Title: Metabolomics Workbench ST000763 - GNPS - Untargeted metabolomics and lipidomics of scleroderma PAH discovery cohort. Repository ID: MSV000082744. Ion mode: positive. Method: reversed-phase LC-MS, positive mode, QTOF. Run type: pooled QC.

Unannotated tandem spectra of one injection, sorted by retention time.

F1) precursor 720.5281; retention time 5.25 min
Large [30-100%]: m/z 720.5305
Small [0-10%]: m/z 184.0741	185.0791	262.2518	280.2629	313.1444	461.7852	500.4823	518.4946	540.4778	558.5052	616.1680	650.4185	654.4120	662.5174	680.4192	680.4471	690.9992

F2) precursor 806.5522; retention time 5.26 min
Large [30-100%]: m/z 661.4661	806.5517
Medium [10-30%]: m/z 184.0732
Small [0-10%]: m/z 550.3496	660.4548	662.4757	665.4719	706.4588	724.5450	748.5461	760.5452

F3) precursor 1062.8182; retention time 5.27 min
Large [30-100%]: m/z 701.5625	723.5417	724.5356	1062.8188
Medium [10-30%]: m/z 184.0733	664.4630	702.5726
Small [0-10%]: m/z 540.4637	599.5027	699.5435	700.5301	712.5360	725.5378	725.5608	1042.3223

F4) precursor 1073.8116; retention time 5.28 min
Large [30-100%]: m/z 723.5396	1073.8124
Medium [10-30%]: m/z 664.4697
Small [0-10%]: m/z 724.5339

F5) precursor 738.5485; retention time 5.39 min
Large [30-100%]: m/z 738.5502
Medium [10-30%]: m/z 184.0730	721.5162
Small [0-10%]: m/z 263.2291	348.3242	421.2613	423.2666	439.2772	445.3698	528.4735	597.4874	679.4234	685.4832	689.5456	695.5624	696.5748	703.5089	711.5399	721.6160

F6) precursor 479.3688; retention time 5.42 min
Large [30-100%]: m/z 88.1135	419.3528	433.3703
Medium [10-30%]: m/z 89.1164
Small [0-10%]: m/z 88.0774	113.0601	125.0597	307.2928	363.3189	363.3282	391.3668	401.3517	437.3644	461.3650

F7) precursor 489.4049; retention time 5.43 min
Large [30-100%]: m/z 489.4027
Medium [10-30%]: m/z 429.3618
Small [0-10%]: m/z 59.0623	59.0677	99.0947	317.1064

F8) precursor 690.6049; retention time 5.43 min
Large [30-100%]: m/z 184.0727
Medium [10-30%]: m/z 185.0758
Small [0-10%]: m/z 672.5500

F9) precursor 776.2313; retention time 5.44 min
Large [30-100%]: m/z 355.0695	371.1006	445.1197	776.2297
Medium [10-30%]: m/z 281.0505	341.0175	429.0890	503.1059	741.1938
Small [0-10%]: m/z 184.0731	207.0307	223.0637	266.9982	297.0815	389.1109	415.0364	519.1379	593.4556	717.4442

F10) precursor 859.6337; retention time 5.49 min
Large [30-100%]: m/z 413.2674	623.5015	777.5240	859.6292
Medium [10-30%]: m/z 469.3366	469.3682	625.5075	842.4834
Small [0-10%]: m/z 469.3136	594.4561	624.4973	625.5309	718.4542	752.5120	800.5181	801.6688	828.5387

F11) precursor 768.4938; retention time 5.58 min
Large [30-100%]: m/z 184.0723	709.4203
Medium [10-30%]: m/z 310.3096
Small [0-10%]: m/z 162.9540	585.4190	752.5129	766.1067

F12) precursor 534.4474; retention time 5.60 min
Large [30-100%]: m/z 88.1128	534.4494
Medium [10-30%]: m/z 397.0397	411.1087	427.0982	439.1249	499.2172	517.2291
Small [0-10%]: m/z 106.0847	143.1192	143.1512	144.1110	165.0926	447.3908	451.2444	457.2904	474.2778	517.1948	517.3279

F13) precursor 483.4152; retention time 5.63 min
Large [30-100%]: m/z 59.0637	270.2798	483.4108
Medium [10-30%]: m/z 466.3836
Small [0-10%]: m/z 121.1059	133.0849

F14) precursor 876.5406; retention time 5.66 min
Large [30-100%]: m/z 876.5422
Medium [10-30%]: m/z 693.4841	817.4792
Small [0-10%]: m/z 534.5020	577.5184	595.4666	599.5049	671.4995	693.4423	778.5264	794.5041	816.4647	816.4827	816.5128	817.5565	858.6255

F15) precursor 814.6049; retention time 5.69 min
Large [30-100%]: m/z 756.5516
Medium [10-30%]: m/z 184.0733	814.5945
Small [0-10%]: m/z 631.4665	755.4541

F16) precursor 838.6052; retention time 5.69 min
Large [30-100%]: m/z 780.5522
Medium [10-30%]: m/z 184.0735	838.6042

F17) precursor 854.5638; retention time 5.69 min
Large [30-100%]: m/z 577.5182	854.5585
Medium [10-30%]: m/z 837.5521
Small [0-10%]: m/z 184.0733	795.4805

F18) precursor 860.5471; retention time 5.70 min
Large [30-100%]: m/z 778.5319	860.5356
Medium [10-30%]: m/z 626.5184	719.4569
Small [0-10%]: m/z 595.4620	743.4548	802.5342	802.5927

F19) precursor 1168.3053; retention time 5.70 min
Large [30-100%]: m/z 778.5340	802.5367	1168.3103
Medium [10-30%]: m/z 703.5762	725.5568	726.5497	779.5360
Small [0-10%]: m/z 184.0740	542.4732	595.4872	666.4864	704.5711	727.5690	741.5176	780.5356	793.4553	803.5256	804.5342	830.5645	852.5408	853.5508	854.5577

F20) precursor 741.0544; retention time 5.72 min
Large [30-100%]: m/z 184.0725	703.5714	725.5542
Medium [10-30%]: m/z 542.4884	666.4751	682.4498	719.4582	741.0449
Small [0-10%]: m/z 520.5032	595.4608	704.5735	726.5609

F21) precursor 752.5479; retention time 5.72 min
Large [30-100%]: m/z 752.5467
Medium [10-30%]: m/z 184.0717	725.5540
Small [0-10%]: m/z 146.9824	185.0768	542.4902	547.4721	569.4556	595.4943	619.4525	666.4648	666.4969	667.4699	671.2145	693.4266	693.4505	703.5746	720.4711	726.5634	735.5361	743.4556	750.1461

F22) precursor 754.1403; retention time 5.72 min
Large [30-100%]: m/z 184.0732	703.5726	704.5715	705.5721	725.5475	726.5548
Medium [10-30%]: m/z 619.4510	620.4712	666.4911	667.4885	727.5521	727.5776	744.4777
Small [0-10%]: m/z 124.9969	185.0765	542.4915	543.4885	597.4802	621.4824	668.4785	743.4583

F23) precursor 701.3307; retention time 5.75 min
Large [30-100%]: m/z 184.0712
Small [0-10%]: m/z 183.4904

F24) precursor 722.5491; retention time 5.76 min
Large [30-100%]: m/z 722.5468
Small [0-10%]: m/z 184.0739	185.0786	264.2648	280.2605	346.0133	371.2663	462.7963	502.4964	503.4967	520.5079	631.0071	652.4399	656.4430	682.4490	693.0067	693.5086	703.5623

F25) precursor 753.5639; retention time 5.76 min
Large [30-100%]: m/z 184.0727	666.4825	703.5766	704.5714	725.5527	726.5538
Medium [10-30%]: m/z 542.4908	619.4656	620.4654	667.4784	743.4629	744.4496
Small [0-10%]: m/z 185.0761	543.4811	705.5851	727.5590

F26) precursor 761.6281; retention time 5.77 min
Large [30-100%]: m/z 703.5734
Medium [10-30%]: m/z 184.0736

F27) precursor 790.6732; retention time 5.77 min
Large [30-100%]: m/z 184.0730	703.5716
Small [0-10%]: m/z 790.6779

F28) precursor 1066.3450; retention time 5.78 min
Large [30-100%]: m/z 703.5720	704.5762	725.5512	726.5574	1066.3459
Medium [10-30%]: m/z 184.0731	666.4791
Small [0-10%]: m/z 542.4874	667.4862	705.5795

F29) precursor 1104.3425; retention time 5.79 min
Large [30-100%]: m/z 703.5750	725.5562	1104.3353
Medium [10-30%]: m/z 184.0704	666.4817	704.5798	726.5554	780.5546	802.5394

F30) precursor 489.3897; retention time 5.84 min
Large [30-100%]: m/z 429.3731	489.3944
Medium [10-30%]: m/z 177.0918
Small [0-10%]: m/z 131.0877	149.1029	163.0779	165.0887	191.1430	205.1207	289.2133	303.2276	331.2652	359.2955	373.3033	411.3557

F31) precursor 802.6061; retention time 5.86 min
Large [30-100%]: m/z 744.5521
Medium [10-30%]: m/z 184.0737	802.6019
Small [0-10%]: m/z 619.4655	743.4623	782.5682

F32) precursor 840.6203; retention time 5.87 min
Large [30-100%]: m/z 782.5676
Medium [10-30%]: m/z 184.0737	840.6161

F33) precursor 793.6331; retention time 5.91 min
Large [30-100%]: m/z 184.0735	706.5364
Medium [10-30%]: m/z 782.5629
Small [0-10%]: m/z 120.0218	185.0774	370.3566	371.3571	536.2523	559.5095	624.5027	652.5342	734.4858	776.4994	783.5692

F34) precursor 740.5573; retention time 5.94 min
Large [30-100%]: m/z 599.5002	740.5523
Medium [10-30%]: m/z 184.0734
Small [0-10%]: m/z 681.4970

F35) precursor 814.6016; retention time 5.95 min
Large [30-100%]: m/z 629.5395	756.5518
Medium [10-30%]: m/z 184.0733	627.5342	628.5377	673.5172
Small [0-10%]: m/z 342.3087

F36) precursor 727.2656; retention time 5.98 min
Large [30-100%]: m/z 544.5043	668.4948

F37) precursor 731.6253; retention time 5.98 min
Large [30-100%]: m/z 184.0733	185.0764
Medium [10-30%]: m/z 186.0776
Small [0-10%]: m/z 713.5817

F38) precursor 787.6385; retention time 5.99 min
Large [30-100%]: m/z 184.0731	729.5871
Medium [10-30%]: m/z 727.5792
Small [0-10%]: m/z 604.4790	728.4786

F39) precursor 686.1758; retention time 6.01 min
Large [30-100%]: m/z 355.0700	371.1009	686.1827
Medium [10-30%]: m/z 266.9999	281.0508	429.0889
Small [0-10%]: m/z 207.0319	223.0651	297.0850	373.0788	447.0968	669.1514

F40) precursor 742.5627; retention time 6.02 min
Large [30-100%]: m/z 742.5696
Medium [10-30%]: m/z 184.0744	601.5082
Small [0-10%]: m/z 599.4990	600.5068

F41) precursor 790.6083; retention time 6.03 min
Large [30-100%]: m/z 732.5511
Medium [10-30%]: m/z 184.0732	649.5229
Small [0-10%]: m/z 369.3525	605.5381

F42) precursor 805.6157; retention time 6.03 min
Large [30-100%]: m/z 805.6189
Medium [10-30%]: m/z 184.0735
Small [0-10%]: m/z 622.4803	732.5595	746.4761	782.5439	782.5687

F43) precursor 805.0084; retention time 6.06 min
Large [30-100%]: m/z 184.0728	745.4800	783.5664	784.5786
Medium [10-30%]: m/z 621.4808	622.4827	717.5868	780.5478	781.5417	782.5394	782.5787	785.5782
Small [0-10%]: m/z 146.9821	185.0760	478.3368	599.5010	621.5123	733.5347	746.4727	786.6021	802.5175

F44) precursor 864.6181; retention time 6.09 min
Large [30-100%]: m/z 806.5670
Medium [10-30%]: m/z 184.0731	864.6193

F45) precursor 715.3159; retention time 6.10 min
Large [30-100%]: m/z 574.4882
Medium [10-30%]: m/z 184.0712	573.4604
Small [0-10%]: m/z 698.5468

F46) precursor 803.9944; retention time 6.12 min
Large [30-100%]: m/z 184.0733	621.4851	745.4743	782.5665	783.5737
Medium [10-30%]: m/z 758.5677	784.5764
Small [0-10%]: m/z 599.5094	801.9742

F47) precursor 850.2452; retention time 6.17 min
Large [30-100%]: m/z 355.0672	371.0988	782.5741	850.2556
Medium [10-30%]: m/z 429.0884	445.1158	503.1126	815.2399
Small [0-10%]: m/z 207.0348	223.0684	266.9934	281.0532	297.0861	341.0213	503.1003	763.5613

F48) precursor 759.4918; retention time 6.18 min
Large [30-100%]: m/z 184.0722	185.0745
Medium [10-30%]: m/z 124.9998	757.1469
Small [0-10%]: m/z 86.0978	184.9607

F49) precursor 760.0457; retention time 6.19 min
Large [30-100%]: m/z 184.0727
Medium [10-30%]: m/z 185.0760
Small [0-10%]: m/z 125.0001

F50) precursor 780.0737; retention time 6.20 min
Large [30-100%]: m/z 184.0734	597.4824	721.4683	758.5649	759.5660	760.5723
Medium [10-30%]: m/z 575.4982
Small [0-10%]: m/z 146.9822	185.0765

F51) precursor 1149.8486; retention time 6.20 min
Large [30-100%]: m/z 758.5643	759.5695	781.5504	782.5620
Medium [10-30%]: m/z 184.0729	760.5732	780.5468	783.5685	1149.8358

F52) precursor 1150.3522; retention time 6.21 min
Large [30-100%]: m/z 758.5624	759.5716	760.5734	782.5623	783.5656
Medium [10-30%]: m/z 184.0733	780.5480	781.5538	784.5731	1150.3379
Small [0-10%]: m/z 761.5596	785.5911

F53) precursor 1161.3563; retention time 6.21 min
Large [30-100%]: m/z 758.5695	759.5739	780.5486	781.5518	782.5658	806.5560
Medium [10-30%]: m/z 184.0754	760.5643	783.5681	784.5793	804.5574	805.5500
Small [0-10%]: m/z 598.4944	721.4845	722.4777	804.5286

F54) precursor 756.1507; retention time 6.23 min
Large [30-100%]: m/z 184.0735
Small [0-10%]: m/z 185.0771

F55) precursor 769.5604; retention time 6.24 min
Large [30-100%]: m/z 184.0736	758.5659
Medium [10-30%]: m/z 721.4760	759.5707
Small [0-10%]: m/z 185.0761	597.4831

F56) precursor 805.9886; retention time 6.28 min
Large [30-100%]: m/z 184.0732	623.5021	747.4907	784.5823	785.5857	786.5916
Small [0-10%]: m/z 185.0754	601.5236

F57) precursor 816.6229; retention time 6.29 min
Large [30-100%]: m/z 184.0727	758.5663
Medium [10-30%]: m/z 808.5833
Small [0-10%]: m/z 631.5509

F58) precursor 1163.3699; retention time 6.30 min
Large [30-100%]: m/z 758.5636	784.5817
Medium [10-30%]: m/z 785.5867
Small [0-10%]: m/z 184.0723	759.5753

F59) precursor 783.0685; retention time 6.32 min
Large [30-100%]: m/z 184.0735
Small [0-10%]: m/z 185.0758	758.5688	780.5461	781.5589

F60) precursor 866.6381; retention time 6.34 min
Large [30-100%]: m/z 808.5848
Medium [10-30%]: m/z 184.0737	866.6356

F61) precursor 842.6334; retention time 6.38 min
Large [30-100%]: m/z 784.5830
Medium [10-30%]: m/z 184.0730	842.6349

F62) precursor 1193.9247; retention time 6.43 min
Large [30-100%]: m/z 784.5806	785.5874
Small [0-10%]: m/z 184.0728	759.5689	772.5754	786.5842	806.5453	806.5697	807.5698	808.5836	810.5983	830.5600

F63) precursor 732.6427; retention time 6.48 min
Large [30-100%]: m/z 184.0733	185.0763
Medium [10-30%]: m/z 714.5981
Small [0-10%]: m/z 125.0003	730.2711
